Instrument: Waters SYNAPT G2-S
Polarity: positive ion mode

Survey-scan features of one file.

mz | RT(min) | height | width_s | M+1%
234.043 | 1.37 | 1.4e3 | 20 | -
365.045 | 1.37 | 1.2e3 | 21 | -
197.078 | 1.37 | 9.4e2 | 13 | -
188.030 | 1.37 | 8.5e2 | 23 | -
278.007 | 1.37 | 8.5e2 | 16 | -
265.037 | 1.37 | 5.0e2 | 20 | -
533.237 | 1.37 | 4.2e2 | 28 | -
145.050 | 1.45 | 2.6e3 | 23 | -
140.082 | 1.45 | 1.9e3 | 20 | -
244.062 | 1.45 | 1.8e3 | 37 | -
139.003 | 1.45 | 1.8e3 | 20 | -
187.058 | 1.45 | 1.5e3 | 20 | -
283.079 | 1.45 | 8.7e2 | 15 | -
190.934 | 1.45 | 7.1e2 | 28 | -
115.070 | 1.45 | 5.0e2 | 23 | -
191.941 | 1.45 | 4.7e2 | 20 | -
148.039 | 1.51 | 2.7e3 | 16 | -
423.088 | 1.51 | 2.4e3 | 12 | -
132.045 | 1.51 | 1.7e3 | 15 | -
429.097 | 1.51 | 1.4e3 | 20 | -
113.964 | 1.51 | 9.7e2 | 48 | -
273.094 | 1.51 | 9.0e2 | 33 | -
279.095 | 1.57 | 1.9e3 | 37 | -
155.082 | 1.57 | 1.8e3 | 12 | -
289.090 | 1.57 | 1.6e3 | 33 | -
209.043 | 1.57 | 1.5e3 | 12 | -
137.988 | 1.57 | 1.3e3 | 32 | -
139.988 | 1.57 | 4.6e2 | 28 | -
185.042 | 1.65 | 2.7e3 | 12 | -
196.134 | 1.65 | 1.2e3 | 12 | -
161.072 | 1.71 | 2.5e3 | 29 | -
270.095 | 1.71 | 2.2e3 | 13 | -
241.069 | 1.79 | 2.4e3 | 22 | -
226.070 | 1.79 | 2.3e3 | 17 | -
140.071 | 1.85 | 2.7e3 | 29 | -
273.059 | 1.85 | 2.0e3 | 52 | -
215.139 | 1.85 | 2.0e3 | 21 | -
412.122 | 1.85 | 1.9e3 | 24 | -
162.092 | 1.85 | 1.2e3 | 33 | -
292.119 | 1.93 | 2.8e3 | 17 | -
241.119 | 1.93 | 2.7e3 | 34 | -
440.155 | 1.93 | 2.7e3 | 17 | -
227.090 | 1.93 | 2.6e3 | 29 | -
225.124 | 1.93 | 2.4e3 | 33 | -
368.099 | 1.93 | 2.2e3 | 24 | -
206.118 | 1.93 | 2.1e3 | 24 | -
168.102 | 1.93 | 1.8e3 | 29 | -
415.122 | 1.93 | 1.6e3 | 21 | -
396.130 | 1.99 | 2.6e3 | 41 | -
251.102 | 1.99 | 2.6e3 | 29 | -
453.099 | 1.99 | 2.5e3 | 41 | -
286.072 | 1.99 | 2.5e3 | 37 | -
210.076 | 1.99 | 2.5e3 | 33 | -
236.129 | 1.99 | 2.0e3 | 41 | -
267.084 | 1.99 | 1.8e3 | 29 | -
128.071 | 1.99 | 1.7e3 | 32 | -
293.113 | 1.99 | 1.5e3 | 38 | -
437.104 | 2.05 | 2.5e3 | 34 | -
452.156 | 2.05 | 2.4e3 | 17 | -
426.141 | 2.05 | 2.2e3 | 38 | -
264.123 | 2.05 | 2.2e3 | 83 | -
246.113 | 2.05 | 2.0e3 | 17 | -
121.065 | 2.05 | 1.9e3 | 82 | -
234.113 | 2.05 | 1.9e3 | 26 | -
306.135 | 2.05 | 1.8e3 | 53 | -
260.092 | 2.05 | 1.8e3 | 58 | -
239.140 | 2.05 | 1.7e3 | 34 | -
443.151 | 2.13 | 2.7e3 | 29 | -
451.120 | 2.13 | 2.6e3 | 24 | -
125.060 | 2.13 | 2.6e3 | 24 | -
169.134 | 2.13 | 2.6e3 | 24 | -
274.109 | 2.13 | 2.5e3 | 25 | -
380.095 | 2.13 | 2.4e3 | 33 | -
235.059 | 2.13 | 2.2e3 | 42 | -
369.117 | 2.13 | 2.2e3 | 54 | -
167.071 | 2.13 | 2.0e3 | 73 | -
139.076 | 2.13 | 1.8e3 | 46 | -
117.070 | 2.13 | 1.6e3 | 54 | -
145.065 | 2.13 | 1.3e3 | 58 | -
148.076 | 2.13 | 1.3e3 | 46 | -
161.097 | 2.19 | 2.7e3 | 29 | -
264.087 | 2.27 | 2.5e3 | 53 | -
255.103 | 2.33 | 2.1e3 | 33 | -
251.090 | 2.41 | 2.8e3 | 63 | -
165.091 | 2.41 | 2.4e3 | 54 | -
249.075 | 2.41 | 2.3e3 | 37 | -
371.131 | 2.41 | 2.1e3 | 54 | -
179.107 | 2.41 | 2.1e3 | 34 | -
353.157 | 2.41 | 2.1e3 | 49 | -
182.059 | 2.41 | 1.4e3 | 34 | -
293.101 | 2.41 | 1.3e3 | 33 | -
305.099 | 2.47 | 2.8e3 | 16 | -
449.104 | 2.47 | 2.6e3 | 17 | -
280.118 | 2.47 | 2.5e3 | 58 | -
253.105 | 2.47 | 2.4e3 | 41 | -
337.089 | 2.47 | 2.1e3 | 21 | -
470.203 | 2.47 | 2.1e3 | 25 | -
311.184 | 2.47 | 1.9e3 | 16 | -
250.111 | 2.47 | 1.6e3 | 32 | -
415.158 | 2.47 | 1.5e3 | 25 | -
255.121 | 2.47 | 1.4e3 | 29 | -
436.127 | 2.47 | 1.4e3 | 16 | -
191.144 | 2.47 | 1.4e3 | 42 | -
313.162 | 2.47 | 1.3e3 | 20 | -
422.147 | 2.47 | 1.3e3 | 41 | -
189.128 | 2.47 | 1.1e3 | 61 | -
249.147 | 2.47 | 8.3e2 | 37 | -
307.116 | 2.53 | 2.8e3 | 25 | -
277.106 | 2.53 | 2.7e3 | 12 | -
441.138 | 2.53 | 2.7e3 | 29 | -
161.060 | 2.53 | 2.6e3 | 63 | -
365.121 | 2.53 | 2.6e3 | 34 | -
403.098 | 2.53 | 2.5e3 | 25 | -
133.065 | 2.53 | 2.1e3 | 63 | -
465.137 | 2.53 | 1.8e3 | 34 | -
453.172 | 2.53 | 1.2e3 | 24 | -
237.111 | 2.53 | 1.2e3 | 32 | -
209.154 | 2.53 | 1.0e3 | 37 | -
131.086 | 2.61 | 2.5e3 | 49 | -
121.102 | 2.61 | 2.2e3 | 37 | -
290.139 | 2.61 | 2.2e3 | 24 | -
306.097 | 2.61 | 2.0e3 | 16 | -
235.096 | 2.61 | 1.8e3 | 71 | -
187.111 | 2.61 | 1.7e3 | 42 | -
109.102 | 2.61 | 1.1e3 | 37 | -
302.102 | 2.67 | 2.5e3 | 25 | -
175.075 | 2.67 | 1.1e3 | 52 | -
277.142 | 2.67 | 1.1e3 | 45 | -
105.070 | 2.75 | 2.4e3 | 74 | -
234.082 | 2.75 | 1.9e3 | 20 | -
163.112 | 2.75 | 1.6e3 | 24 | -
159.117 | 2.75 | 1.5e3 | 71 | -
147.117 | 2.75 | 1.5e3 | 57 | -
151.112 | 2.75 | 1.3e3 | 42 | -
203.107 | 2.75 | 1.1e3 | 85 | -
197.081 | 2.81 | 2.7e3 | 24 | -
268.117 | 2.81 | 2.1e3 | 45 | -
419.094 | 2.89 | 2.0e3 | 54 | -
274.106 | 2.89 | 1.6e3 | 40 | -
252.123 | 2.89 | 1.4e3 | 20 | -
279.094 | 2.89 | 1.3e3 | 49 | -
208.100 | 2.89 | 8.7e2 | 29 | -
367.101 | 2.89 | 6.5e2 | 20 | -
231.064 | 2.95 | 2.8e3 | 12 | -
281.136 | 2.95 | 2.5e3 | 41 | -
233.117 | 2.95 | 2.0e3 | 54 | -
433.110 | 2.95 | 1.8e3 | 66 | -
489.132 | 2.95 | 1.3e3 | 29 | -
265.121 | 2.95 | 1.0e3 | 20 | -
251.164 | 2.95 | 8.1e2 | 17 | -
259.059 | 2.95 | 4.5e2 | 37 | -
261.073 | 3.01 | 2.5e3 | 20 | -
103.055 | 3.01 | 2.2e3 | 25 | -
405.116 | 3.01 | 1.9e3 | 64 | -
275.128 | 3.01 | 1.8e3 | 29 | -
147.081 | 3.01 | 1.6e3 | 24 | -
217.123 | 3.01 | 1.6e3 | 45 | -
450.177 | 3.01 | 1.5e3 | 28 | -
297.167 | 3.01 | 1.2e3 | 25 | -
143.086 | 3.01 | 1.1e3 | 32 | -
301.074 | 3.01 | 9.9e2 | 42 | -
237.149 | 3.01 | 5.6e2 | 24 | -
467.153 | 3.09 | 2.1e3 | 20 | -
269.150 | 3.09 | 2.1e3 | 24 | -
201.126 | 3.09 | 1.7e3 | 37 | -
348.147 | 3.09 | 1.0e3 | 32 | -
417.116 | 3.09 | 1.0e3 | 29 | -
262.112 | 3.09 | 9.5e2 | 29 | -
157.101 | 3.09 | 8.2e2 | 42 | -
551.243 | 3.15 | 2.3e3 | 28 | -
475.121 | 3.15 | 1.6e3 | 20 | -
173.097 | 3.15 | 1.5e3 | 25 | -
195.101 | 3.15 | 1.5e3 | 71 | -
411.163 | 3.15 | 1.4e3 | 29 | -
313.110 | 3.15 | 9.2e2 | 17 | -
414.270 | 3.15 | 7.5e2 | 25 | -
319.116 | 3.15 | 6.7e2 | 60 | -
305.101 | 3.15 | 6.2e2 | 24 | -
273.074 | 3.15 | 6.1e2 | 32 | -
153.055 | 3.23 | 2.7e3 | 24 | -
465.172 | 3.23 | 1.6e3 | 25 | -
337.162 | 3.23 | 1.5e3 | 40 | -
267.158 | 3.23 | 1.1e3 | 37 | -
201.956 | 3.23 | 1.1e3 | 122 | -
219.138 | 3.23 | 9.2e2 | 53 | -
513.137 | 3.23 | 8.1e2 | 25 | -
243.064 | 3.29 | 1.8e3 | 28 | -
454.212 | 3.29 | 1.3e3 | 52 | -
351.105 | 3.29 | 1.3e3 | 37 | -
232.097 | 3.29 | 9.8e2 | 52 | -
244.097 | 3.29 | 9.5e2 | 80 | -
443.128 | 3.29 | 7.4e2 | 33 | -
381.116 | 3.37 | 2.5e3 | 24 | -
233.154 | 3.37 | 1.1e3 | 40 | -
403.100 | 3.37 | 8.4e2 | 17 | -
469.177 | 3.43 | 2.7e3 | 20 | -
429.186 | 3.43 | 2.4e3 | 20 | -
293.137 | 3.43 | 2.3e3 | 49 | -
225.044 | 3.43 | 2.2e3 | 20 | -
229.086 | 3.43 | 1.8e3 | 57 | -
